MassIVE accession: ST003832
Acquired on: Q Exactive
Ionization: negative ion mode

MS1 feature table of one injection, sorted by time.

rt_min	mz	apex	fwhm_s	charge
19.25	294.826	1.9e5	20	-
19.25	156.914	1.6e5	25	-
19.25	97.984	1.4e5	28	-
19.25	141.974	1.4e5	31	-
19.25	177.932	1.3e5	19	-
19.25	416.765	1.1e5	23	-
19.25	580.696	9.2e4	24	-
19.25	498.710	9.2e4	26	-
19.25	298.862	8.6e4	11	-
19.25	458.757	8.5e4	23	-
19.25	596.670	6.9e4	26	-
19.25	118.964	5.7e4	31	-
19.25	322.842	5.3e4	14	-
19.25	196.927	5.0e4	20	-
19.25	582.695	4.7e4	9	-
19.25	740.592	4.6e4	29	-
19.25	210.882	4.4e4	19	-
19.25	438.773	4.0e4	17	-
19.25	702.637	3.9e4	15	-
19.25	158.971	3.8e4	34	-
19.28	618.654	9.5e4	25	1
19.28	536.704	8.4e4	30	-
19.28	116.964	4.7e4	26	-
19.28	282.888	3.8e4	14	-
19.30	414.767	2.8e5	27	-
19.30	474.731	5.4e4	19	-
19.30	538.703	3.9e4	20	-
19.30	496.712	2.1e5	22	-
19.30	162.948	1.7e5	33	-
19.30	436.775	9.7e4	20	-
19.30	117.963	6.4e4	34	-
19.30	240.858	4.9e4	19	-
19.30	862.534	4.1e4	19	-
19.33	118.958	5.1e5	31	-
19.33	129.020	4.7e5	5	-
19.33	200.904	2.1e5	23	-
19.33	74.968	1.5e5	29	-
19.33	718.611	4.5e4	23	-
19.35	512.686	8.1e4	19	-
19.35	514.684	4.6e4	19	-
19.35	99.009	4.1e5	12	-
19.35	374.774	3.1e5	20	1
19.35	430.741	1.1e5	19	-
19.35	98.949	6.2e4	9	-
19.35	156.940	4.5e4	34	-
19.38	634.627	5.7e4	19	-
19.38	432.739	4.8e4	19	-
19.38	552.678	5.4e4	22	-
19.41	598.668	4.6e4	16	-
19.43	129.020	4.2e5	6	-
19.43	260.906	7.5e4	22	-
19.54	117.019	4.8e5	8	-
19.54	244.906	2.6e5	3	-
19.54	162.961	2.0e5	6	-
19.54	188.940	1.5e5	6	-
19.54	310.878	1.0e5	3	-
19.54	366.845	9.0e4	3	-
19.54	432.817	4.1e4	6	-
19.64	129.020	5.3e5	9	-
19.67	99.009	4.6e5	19	-
19.67	112.988	5.0e4	47	-
19.71	504.757	5.3e4	18	-
19.72	570.730	4.1e4	15	-
19.74	117.020	4.9e5	8	-
19.90	110.025	1.8e5	8	-
19.92	117.929	3.2e5	9	-
